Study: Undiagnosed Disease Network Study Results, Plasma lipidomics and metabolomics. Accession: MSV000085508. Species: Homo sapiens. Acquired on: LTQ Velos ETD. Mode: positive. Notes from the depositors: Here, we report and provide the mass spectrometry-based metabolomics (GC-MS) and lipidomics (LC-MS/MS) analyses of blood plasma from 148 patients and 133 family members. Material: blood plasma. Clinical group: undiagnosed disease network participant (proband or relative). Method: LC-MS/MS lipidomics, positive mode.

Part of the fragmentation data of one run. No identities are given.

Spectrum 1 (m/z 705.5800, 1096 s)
productMz:687.5676 y:12
productMz:686.6053 y:5
productMz:186.0317 y:9
productMz:185.0459 y:27
productMz:184.0746 y:100

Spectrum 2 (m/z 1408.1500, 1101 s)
productMz:888.6610 y:21
productMz:887.7050 y:81
productMz:886.7474 y:62
productMz:718.6775 y:4
productMz:717.6765 y:4
productMz:705.6007 y:19
productMz:704.6320 y:100
productMz:703.7195 y:87

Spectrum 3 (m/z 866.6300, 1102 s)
productMz:848.7632 y:11
productMz:829.7518 y:5
productMz:828.7549 y:24
productMz:808.7160 y:100
productMz:808.0433 y:28
productMz:807.2257 y:6

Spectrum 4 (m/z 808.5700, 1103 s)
productMz:185.0591 y:17
productMz:184.0641 y:100

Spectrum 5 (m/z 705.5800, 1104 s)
productMz:186.0777 y:11
productMz:185.0770 y:26
productMz:184.0734 y:100

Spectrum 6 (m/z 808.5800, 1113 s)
productMz:185.0209 y:16
productMz:184.0750 y:100

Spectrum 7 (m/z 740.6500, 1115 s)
productMz:722.7510 y:15
productMz:710.8498 y:19
productMz:186.0743 y:9
productMz:185.0688 y:27
productMz:184.0739 y:100

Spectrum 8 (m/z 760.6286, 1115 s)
productMz:760.6296 y:4
productMz:701.5565 y:49
productMz:577.5634 y:100
productMz:146.9820 y:10

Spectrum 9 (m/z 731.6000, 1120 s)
productMz:713.7618 y:21
productMz:186.1000 y:12
productMz:185.0953 y:28
productMz:184.0782 y:100

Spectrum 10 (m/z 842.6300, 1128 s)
productMz:805.6975 y:33
productMz:804.6096 y:100
productMz:784.6288 y:61
productMz:783.5931 y:16
productMz:657.6661 y:4

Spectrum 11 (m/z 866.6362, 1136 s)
productMz:808.6809 y:100
productMz:807.8064 y:6

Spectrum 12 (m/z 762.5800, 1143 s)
productMz:187.0813 y:11
productMz:186.0779 y:46
productMz:185.0772 y:42
productMz:184.0735 y:100

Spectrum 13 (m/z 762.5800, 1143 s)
productMz:187.0312 y:11
productMz:186.0429 y:49
productMz:185.0756 y:48
productMz:184.0739 y:100

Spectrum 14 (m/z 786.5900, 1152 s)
productMz:185.0451 y:17
productMz:184.0595 y:100

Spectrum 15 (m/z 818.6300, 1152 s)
productMz:801.0090 y:6
productMz:791.6643 y:5
productMz:790.9891 y:13
productMz:788.4469 y:4
productMz:780.6523 y:22
productMz:760.6703 y:48
productMz:759.5684 y:25
productMz:635.7316 y:4
productMz:184.0557 y:100

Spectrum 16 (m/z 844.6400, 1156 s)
productMz:822.5386 y:10
productMz:798.4507 y:8
productMz:691.7529 y:6
productMz:655.0646 y:8
productMz:623.4901 y:15
productMz:601.5211 y:18
productMz:600.2944 y:13
productMz:504.3437 y:12
productMz:502.3294 y:8
productMz:471.7767 y:6
productMz:429.7417 y:6
productMz:343.1974 y:9
productMz:190.1897 y:6
productMz:184.0735 y:100
productMz:173.9802 y:7
productMz:146.9820 y:18

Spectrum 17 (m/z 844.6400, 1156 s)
productMz:844.6417 y:15
productMz:807.6150 y:28
productMz:806.6330 y:83
productMz:786.6766 y:100
productMz:785.7073 y:27
productMz:184.1569 y:7

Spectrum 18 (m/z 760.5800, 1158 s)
productMz:186.0158 y:10
productMz:185.0364 y:27
productMz:184.0753 y:100

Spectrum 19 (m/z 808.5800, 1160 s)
productMz:749.5281 y:33
productMz:748.5912 y:100
productMz:747.7041 y:10
productMz:625.5642 y:4
productMz:624.5792 y:11
productMz:184.0511 y:19

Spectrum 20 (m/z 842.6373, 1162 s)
productMz:783.4976 y:14
productMz:659.5018 y:100
productMz:637.5180 y:14
productMz:551.6647 y:6
productMz:539.7513 y:5
productMz:496.4749 y:5
productMz:495.0368 y:6
productMz:257.0557 y:6
productMz:247.7727 y:6
productMz:184.0736 y:27
productMz:163.8814 y:6
productMz:148.8614 y:6
productMz:146.9817 y:37
productMz:95.0145 y:6

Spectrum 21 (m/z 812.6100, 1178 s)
productMz:186.0107 y:5
productMz:185.0361 y:19
productMz:184.0294 y:100

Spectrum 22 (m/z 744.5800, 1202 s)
productMz:503.3694 y:5
productMz:186.0376 y:6
productMz:185.0422 y:19
productMz:184.0736 y:100

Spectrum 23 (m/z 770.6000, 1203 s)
productMz:646.5982 y:4
productMz:186.0493 y:5
productMz:185.0573 y:22
productMz:184.0337 y:100

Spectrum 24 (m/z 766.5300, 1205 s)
productMz:707.4910 y:20
productMz:706.4863 y:30
productMz:625.5186 y:100
productMz:582.4934 y:5
productMz:560.5109 y:4
productMz:313.2738 y:4
productMz:184.0734 y:64
productMz:146.9818 y:19

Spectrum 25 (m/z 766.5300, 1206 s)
productMz:707.5059 y:13
productMz:706.5242 y:28
productMz:625.5367 y:100

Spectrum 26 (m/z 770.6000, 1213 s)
productMz:503.4171 y:5
productMz:186.0294 y:6
productMz:185.0327 y:23
productMz:184.0294 y:100

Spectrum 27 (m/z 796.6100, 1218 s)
productMz:186.0598 y:4
productMz:185.0657 y:19
productMz:184.0377 y:100

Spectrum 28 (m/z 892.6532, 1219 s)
productMz:874.8043 y:4
productMz:834.7027 y:100
productMz:833.7614 y:6
productMz:761.7132 y:13

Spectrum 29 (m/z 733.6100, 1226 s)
productMz:715.6639 y:19
productMz:186.0898 y:10
productMz:185.0734 y:29
productMz:184.0923 y:100

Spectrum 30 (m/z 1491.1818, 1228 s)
productMz:943.6560 y:100
productMz:774.6555 y:8
productMz:760.6011 y:68
productMz:731.6262 y:50
